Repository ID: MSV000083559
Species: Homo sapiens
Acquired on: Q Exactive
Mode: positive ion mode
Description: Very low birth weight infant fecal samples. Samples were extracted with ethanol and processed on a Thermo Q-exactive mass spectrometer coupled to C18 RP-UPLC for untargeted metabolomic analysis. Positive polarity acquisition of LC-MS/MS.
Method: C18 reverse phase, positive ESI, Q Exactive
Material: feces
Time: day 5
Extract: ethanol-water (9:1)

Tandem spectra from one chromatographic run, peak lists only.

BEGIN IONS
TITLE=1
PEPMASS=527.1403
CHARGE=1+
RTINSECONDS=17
365.1059 100
347.0956 45
485.3031 33
203.0525 24
289.0404 17
112.8959 15
80.9482 15
184.0949 14
185.0420 13
366.1104 12
486.3080 11
241.0302 11
467.1390 10
125.0210 9
169.9863 8
82.9454 7
96.9218 7
114.8935 4
164.9310 4
509.1495 4
348.1008 4
191.0412 3
381.0831 3
305.0847 3
354.0796 3
END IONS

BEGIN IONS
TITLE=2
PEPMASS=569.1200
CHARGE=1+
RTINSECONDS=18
511.1636 100
365.1060 36
512.1671 23
366.1087 5
80.9481 4
END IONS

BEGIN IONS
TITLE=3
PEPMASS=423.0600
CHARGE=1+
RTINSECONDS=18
365.1059 100
80.9481 34
244.0793 32
241.0297 17
366.1093 17
203.0527 16
144.9873 10
267.0451 7
185.0420 7
242.0332 6
223.0193 4
205.0089 3
226.0690 3
156.9875 2
104.9925 2
END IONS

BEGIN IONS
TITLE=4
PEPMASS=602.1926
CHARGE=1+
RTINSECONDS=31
320.0967 100
188.0545 98
173.0436 27
321.0596 26
305.0852 16
321.0993 12
189.0577 6
174.0391 3
276.1437 3
189.0172 3
120.0808 3
413.1409 2
END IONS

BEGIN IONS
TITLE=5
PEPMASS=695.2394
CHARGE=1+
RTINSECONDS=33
173.0437 100
413.1427 66
305.0853 66
414.1465 14
210.0506 11
306.0890 9
120.0808 5
251.0886 5
166.0863 4
222.0440 3
286.1795 3
504.8680 3
176.0441 3
236.8561 3
159.0280 3
END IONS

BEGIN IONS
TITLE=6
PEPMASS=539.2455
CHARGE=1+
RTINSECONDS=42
334.1121 100
202.0701 93
335.1158 16
180.0882 11
203.0736 7
END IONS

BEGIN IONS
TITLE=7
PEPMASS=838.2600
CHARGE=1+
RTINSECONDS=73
139.0392 100
283.0604 26
287.0550 26
259.0615 15
421.0916 9
439.1041 8
301.0706 6
513.2817 6
265.8765 5
179.0328 5
217.0493 5
294.8561 5
109.9927 5
140.0424 4
94.9785 4
END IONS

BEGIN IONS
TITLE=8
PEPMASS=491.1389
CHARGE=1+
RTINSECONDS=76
268.0556 100
136.0759 25
178.0865 11
269.0594 11
471.1345 9
179.0612 6
325.0979 3
267.0851 3
END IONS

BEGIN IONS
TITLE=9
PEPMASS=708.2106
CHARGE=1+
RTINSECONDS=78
236.0597 100
485.1235 62
254.0701 49
207.0331 22
298.0595 20
486.1267 15
280.0490 14
225.0438 13
397.1061 11
237.0629 10
218.0484 5
443.1131 5
255.0734 4
116.0021 3
441.1342 3
299.0625 2
97.9913 2
136.0757 2
END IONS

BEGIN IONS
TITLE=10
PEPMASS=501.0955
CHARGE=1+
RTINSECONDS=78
252.0319 100
206.0266 23
136.0759 16
253.0348 13
266.0110 12
413.1189 10
250.0156 9
208.0059 8
251.0229 8
234.0208 8
296.0216 5
131.9744 5
293.0580 4
121.0651 4
459.0841 4
501.0972 4
68.0499 4
236.0372 3
178.0865 3
239.9953 3
411.0990 3
249.0082 3
267.0152 3
279.0843 2
207.0292 2
END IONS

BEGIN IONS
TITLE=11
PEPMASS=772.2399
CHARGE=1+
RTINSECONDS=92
106.0653 100
350.1175 37
160.0429 25
174.0552 22
192.0480 20
107.0685 7
351.1209 7
114.0011 5
164.0533 5
70.0656 4
139.0391 3
114.0373 3
211.0721 2
END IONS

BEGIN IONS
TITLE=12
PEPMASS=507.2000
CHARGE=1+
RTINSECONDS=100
254.1175 100
282.1117 28
314.1382 28
331.1652 27
296.1277 21
299.1386 20
255.1209 17
239.1178 17
201.1234 11
167.0704 10
106.0652 9
507.1976 8
281.1288 6
315.1413 6
283.1158 6
332.1680 5
85.0286 5
297.1309 4
240.1013 4
300.1419 4
224.1073 4
330.1115 3
268.1331 3
236.1068 3
86.0965 3
160.0428 3
179.0485 3
89.0598 3
END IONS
